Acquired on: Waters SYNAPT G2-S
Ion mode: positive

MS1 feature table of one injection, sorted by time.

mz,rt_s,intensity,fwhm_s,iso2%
201.128,189,1.7e3,24,-
315.124,189,1.6e3,32,-
173.133,189,1.4e3,53,-
485.139,189,1.2e3,20,-
456.227,189,1.1e3,49,-
267.157,189,1.1e3,37,-
313.107,189,9.3e2,37,-
547.200,189,7.0e2,32,-
253.105,194,1.7e3,61,-
279.121,194,1.2e3,41,-
197.130,198,1.8e3,28,-
166.084,198,1.6e3,49,-
233.153,198,1.1e3,45,-
389.117,198,5.3e2,37,-
231.063,202,1.2e3,25,-
175.076,202,1.1e3,28,-
235.132,202,9.8e2,36,-
385.114,202,8.8e2,40,-
325.163,202,6.5e2,25,-
110.976,202,5.2e2,68,-
469.178,206,1.7e3,28,-
229.141,206,1.6e3,25,-
117.071,206,1.5e3,17,-
265.143,206,7.7e2,40,-
303.121,206,6.2e2,40,-
401.141,209,1.5e3,37,-
309.168,209,1.4e3,28,-
426.145,209,6.5e2,37,-
445.143,209,3.5e2,33,-
231.137,214,1.9e3,32,-
229.083,218,1.2e3,25,-
165.055,218,1.0e3,28,-
153.055,218,8.1e2,28,-
250.114,218,6.9e2,33,-
123.117,218,4.8e2,65,-
233.117,222,1.7e3,20,-
405.114,222,1.7e3,25,-
259.094,222,1.4e3,25,-
455.189,222,1.1e3,68,-
229.155,222,4.9e2,65,-
413.176,222,4.0e2,24,-
485.197,222,3.8e2,25,-
191.143,226,1.7e3,37,-
271.151,226,1.7e3,33,-
443.154,226,1.6e3,24,-
199.181,226,1.1e3,28,-
365.122,226,9.6e2,25,-
343.137,226,8.6e2,17,-
138.964,226,4.9e2,40,-
423.129,231,1.5e3,37,-
273.076,231,1.5e3,20,-
413.261,231,1.3e3,35,-
335.147,231,7.4e2,37,-
277.106,231,6.1e2,37,-
465.140,231,4.1e2,44,-
303.076,231,4.1e2,25,-
399.162,234,2.0e3,25,-
247.096,234,7.7e2,57,-
215.128,234,6.0e2,40,-
367.100,234,5.7e2,25,-
435.199,234,5.2e2,37,-
302.138,234,3.5e2,25,-
473.199,238,2.0e3,15,-
311.090,238,6.4e2,45,-
327.115,238,3.5e2,25,-
457.203,242,1.8e3,24,-
281.099,242,1.4e3,20,-
221.116,242,1.3e3,12,-
193.132,242,4.8e2,37,-
116.976,242,4.7e2,141,-
124.956,242,2.9e2,108,-
413.142,246,1.5e3,24,-
217.032,246,9.1e2,25,-
131.086,251,1.9e3,20,-
177.128,251,1.8e3,28,-
183.117,251,1.8e3,28,-
337.162,251,1.6e3,20,-
132.081,251,1.6e3,25,-
157.101,251,1.5e3,35,-
159.031,251,1.5e3,20,-
175.112,251,1.3e3,45,-
109.102,251,1.3e3,33,-
171.118,251,1.3e3,25,-
281.137,251,1.2e3,17,-
153.070,251,1.2e3,28,-
141.070,251,1.0e3,32,-
173.097,251,1.0e3,37,-
305.100,251,9.6e2,28,-
151.112,251,9.5e2,32,-
115.039,251,9.2e2,33,-
217.123,251,8.9e2,37,-
281.105,251,8.4e2,32,-
185.132,251,7.9e2,28,-
179.065,251,7.9e2,57,-
196.976,251,7.6e2,48,-
175.149,251,5.8e2,32,-
170.997,251,4.3e2,60,-
283.096,254,1.8e3,28,-
195.138,254,9.4e2,28,-
201.164,254,3.6e2,57,-
193.086,259,1.6e3,37,-
449.141,259,1.4e3,28,-
201.957,259,8.1e2,93,-
261.110,259,7.3e2,20,-
519.256,263,2.0e3,17,-
233.153,263,1.8e3,12,-
291.157,263,1.5e3,20,-
301.162,263,1.5e3,24,-
387.162,263,1.4e3,17,-
130.967,263,1.0e3,173,-
415.141,263,1.0e3,20,-
237.043,263,1.0e3,25,-
273.112,263,8.9e2,53,-
427.193,263,8.7e2,20,-
154.967,263,6.4e2,37,-
301.076,263,5.8e2,68,-
113.940,263,5.1e2,41,-
339.177,263,4.9e2,28,-
110.009,263,4.2e2,53,-
149.907,263,3.5e2,84,-
163.076,266,1.5e3,15,-
138.965,266,6.9e2,71,-
253.143,271,1.9e3,20,-
411.199,271,1.7e3,20,-
393.146,271,1.2e3,20,-
235.133,271,1.2e3,28,-
214.918,271,1.2e3,93,-
142.967,271,6.2e2,170,-
454.213,271,4.9e2,43,-
405.117,274,7.8e2,68,-
232.986,274,4.3e2,73,-
191.941,279,1.3e3,120,-
236.939,279,1.1e3,113,-
121.065,283,1.6e3,23,-
158.962,283,7.9e2,170,-
465.174,283,5.2e2,65,-
237.935,283,4.7e2,117,-
451.199,283,3.4e2,25,-
266.915,283,3.2e2,23,-
227.885,283,3.0e2,51,-
385.147,287,2.0e3,15,-
250.900,287,1.3e3,101,-
112.956,287,1.2e3,124,-
136.932,287,1.1e3,170,-
286.921,287,1.0e3,51,-
192.948,287,9.8e2,68,-
181.933,287,9.1e2,121,-
102.014,287,8.9e2,198,-
301.077,287,8.1e2,44,-
270.907,287,6.2e2,35,-
156.891,287,5.5e2,80,-
341.033,287,4.9e2,20,-
290.858,287,4.4e2,45,-
307.861,287,4.0e2,53,-
278.104,287,3.6e2,28,-
313.161,287,2.9e2,48,-
245.895,291,1.9e3,84,-
409.183,291,1.8e3,28,-
208.944,291,1.7e3,93,-
249.112,291,1.7e3,33,-
197.082,291,1.3e3,15,-
218.928,291,1.2e3,101,-
151.923,291,1.1e3,133,-
117.935,291,9.7e2,93,-
309.937,291,7.5e2,49,-
501.105,291,6.4e2,36,-
184.886,291,5.8e2,65,-
166.959,291,5.0e2,141,-
239.958,291,4.7e2,51,-
261.131,291,4.3e2,60,-
437.214,291,4.2e2,33,-
371.203,291,3.5e2,33,-
161.133,291,2.9e2,25,-
471.219,291,2.9e2,28,-
171.100,291,2.5e2,33,-
203.070,294,1.9e3,23,-
191.107,294,1.4e3,20,-
435.199,294,1.4e3,16,-
413.267,294,1.3e3,51,-
269.911,294,8.3e2,105,-
463.113,294,6.2e2,20,-
287.917,294,4.5e2,93,-
223.065,294,4.1e2,28,-
191.932,294,3.8e2,43,-
222.960,294,3.8e2,51,-
101.941,294,3.6e2,71,-
188.938,294,3.5e2,84,-
185.132,294,2.2e2,20,-
235.170,299,1.3e3,28,-
135.045,299,1.1e3,28,-
209.928,299,8.0e2,101,-
121.029,299,3.5e2,32,-
123.081,299,3.5e2,40,-
217.159,302,1.5e3,28,-
144.993,302,1.3e3,105,-
407.132,302,1.0e3,44,-
125.987,302,9.7e2,272,-
305.149,302,7.3e2,25,-
245.077,302,6.4e2,21,-
309.084,302,3.5e2,23,-
130.009,302,3.3e2,68,-
116.951,302,3.3e2,44,-
180.987,302,3.2e2,35,-
220.112,302,2.8e2,64,-
173.930,302,2.3e2,32,-
174.128,302,1.6e2,28,-
257.059,307,1.7e3,13,-
115.039,307,7.1e2,43,-
110.976,307,4.9e2,44,-
229.156,307,3.6e2,64,-
114.971,311,7.1e2,145,-
111.969,311,3.9e2,89,-
209.081,311,3.1e2,56,-
337.161,311,3.1e2,61,-
205.051,311,3.0e2,41,-
223.095,315,1.5e3,41,-
209.939,315,1.3e3,96,-
393.147,315,1.0e3,23,-
309.180,315,2.9e2,48,-
248.052,319,2.0e3,15,-
115.055,319,1.5e3,23,-
167.918,319,1.3e3,136,-
168.103,319,1.1e3,32,-
107.049,319,9.6e2,25,-
254.024,319,6.8e2,28,-
141.959,319,6.2e2,166,-
331.208,319,4.6e2,36,-
401.179,322,1.9e3,44,-
159.076,322,1.3e3,28,-
227.128,322,1.3e3,36,-
126.972,322,1.3e3,142,-
225.147,322,5.7e2,36,-
135.993,322,3.6e2,51,-
409.183,327,1.8e3,25,-
247.097,327,1.3e3,40,-
233.153,327,1.1e3,16,-
159.957,327,9.4e2,56,-
192.949,327,8.9e2,53,-
137.097,327,4.8e2,40,-
187.127,327,4.3e2,84,-
150.915,327,4.1e2,51,-
196.913,327,3.9e2,69,-
239.060,330,1.2e3,44,-
108.081,330,4.8e2,23,-
129.016,330,3.9e2,36,-
103.956,330,3.8e2,73,-
131.962,330,2.6e2,36,-
130.051,335,2.0e3,25,-
425.177,339,1.4e3,62,-
306.189,339,1.1e3,40,-
486.234,339,7.7e2,25,-
373.145,339,5.9e2,21,-
249.148,339,4.9e2,16,-
414.270,339,3.9e2,88,-
280.099,339,2.7e2,49,-
363.104,343,1.3e3,28,-
221.117,347,1.1e3,37,-
423.163,347,1.0e3,32,-
157.102,350,1.9e3,20,-
129.070,350,1.6e3,69,-
269.136,350,1.0e3,42,-
236.169,350,8.4e2,41,-
173.133,355,1.8e3,17,-
305.100,355,1.5e3,29,-
385.148,355,1.4e3,32,-
383.130,355,1.1e3,20,-
195.088,355,6.2e2,45,-
433.184,359,2.0e3,20,-
339.178,359,1.3e3,58,-
217.123,359,1.0e3,37,-
401.178,359,9.5e2,25,-
433.147,359,8.3e2,32,-
133.065,359,6.7e2,37,-
121.065,364,1.6e3,29,-
523.252,364,1.4e3,42,-
501.229,364,1.4e3,32,-
107.086,364,1.3e3,70,-
153.023,364,1.2e3,24,-
273.165,364,1.0e3,36,-
475.190,364,7.5e2,37,-
429.174,367,2.0e3,20,-
543.279,367,1.9e3,17,-
435.161,367,1.8e3,54,-
105.070,367,1.4e3,70,-
354.227,372,1.8e3,29,-
131.086,372,1.7e3,61,-
109.102,372,1.5e3,70,-
231.138,372,1.2e3,41,-
199.148,372,1.1e3,34,-
203.143,372,9.9e2,83,-
239.164,372,9.5e2,34,-
193.122,372,8.5e2,41,-
215.143,372,8.4e2,37,-
137.060,376,1.9e3,42,-
243.175,376,1.5e3,37,-
165.070,376,1.5e3,20,-
273.221,376,1.5e3,29,-
118.066,376,1.4e3,81,-
194.118,376,1.4e3,66,-
219.138,376,1.2e3,78,-
152.063,376,1.2e3,46,-
213.163,376,1.2e3,46,-
185.133,376,1.1e3,71,-
211.149,376,1.1e3,37,-
479.188,376,1.1e3,58,-
205.159,376,1.1e3,46,-
171.117,376,1.1e3,61,-
155.086,376,9.3e2,17,-
130.051,376,8.3e2,49,-
173.096,376,7.6e2,49,-
301.076,376,7.3e2,41,-
181.102,376,6.6e2,46,-
235.131,379,1.8e3,42,-
319.153,379,1.6e3,46,-
461.179,379,1.6e3,20,-
323.183,379,1.5e3,53,-
171.045,379,1.5e3,25,-
289.216,379,1.4e3,32,-
161.096,379,1.3e3,58,-
175.149,379,1.2e3,90,-
197.133,379,1.1e3,17,-
539.280,379,9.5e2,54,-
189.128,379,7.0e2,78,-
367.210,379,6.4e2,74,-
427.193,384,2.0e3,44,-
217.159,384,2.0e3,58,-
441.173,384,1.3e3,24,-
335.184,384,1.3e3,78,-
303.158,384,1.2e3,46,-
221.154,384,1.1e3,61,-
395.240,384,1.1e3,71,-
327.142,384,1.0e3,29,-
351.214,384,9.9e2,57,-
163.112,384,9.0e2,58,-
233.080,384,6.2e2,46,-
457.180,388,1.9e3,25,-
229.158,388,1.7e3,20,-
395.204,388,1.7e3,41,-
377.193,388,1.5e3,29,-
205.123,388,1.2e3,20,-
327.164,388,1.2e3,53,-
537.265,388,1.2e3,46,-
214.987,388,1.2e3,61,-
307.152,388,9.5e2,74,-
363.178,388,9.3e2,46,-
531.216,388,8.9e2,41,-
423.200,388,8.2e2,22,-
333.166,388,8.0e2,46,-
333.206,388,7.5e2,54,-
381.190,388,7.3e2,66,-
237.185,393,1.9e3,25,-
391.209,393,1.9e3,58,-
277.179,393,1.3e3,58,-
263.163,393,1.3e3,49,-
257.153,393,1.0e3,29,-
277.142,396,1.9e3,49,-
407.278,396,1.9e3,29,-
147.117,396,1.6e3,74,-
335.237,396,1.6e3,41,-
365.194,396,1.3e3,50,-
247.169,396,1.2e3,70,-
353.194,396,1.1e3,42,-
251.163,396,9.5e2,58,-
151.075,401,1.8e3,29,-
145.102,401,1.5e3,41,-
553.261,401,1.4e3,29,-
261.184,401,1.0e3,42,-
305.171,401,9.1e2,37,-
177.128,401,9.1e2,83,-
483.219,405,2.0e3,41,-
451.229,405,1.7e3,34,-
379.246,405,1.2e3,57,-
265.178,405,1.0e3,58,-
375.214,405,1.0e3,46,-
477.246,405,5.4e2,36,-
330.206,408,2.0e3,29,-
324.121,408,1.4e3,24,-
393.224,408,1.4e3,70,-
521.272,408,1.1e3,61,-
165.091,408,9.3e2,41,-
257.190,408,9.0e2,37,-
425.215,408,8.4e2,24,-
351.179,408,7.4e2,74,-
249.185,408,7.2e2,98,-
523.286,413,1.1e3,32,-
541.299,413,1.0e3,37,-
537.269,413,1.0e3,29,-
517.235,413,1.0e3,29,-
523.248,413,7.7e2,25,-
521.234,413,5.2e2,37,-
309.205,417,1.4e3,46,-
169.065,417,1.2e3,20,-
261.147,417,1.1e3,83,-
347.183,417,8.6e2,29,-
381.260,417,8.4e2,24,-
463.233,417,7.8e2,29,-
265.142,417,6.8e2,20,-
337.195,417,5.8e2,49,-
352.250,417,4.9e2,40,-
483.256,421,1.3e3,13,-
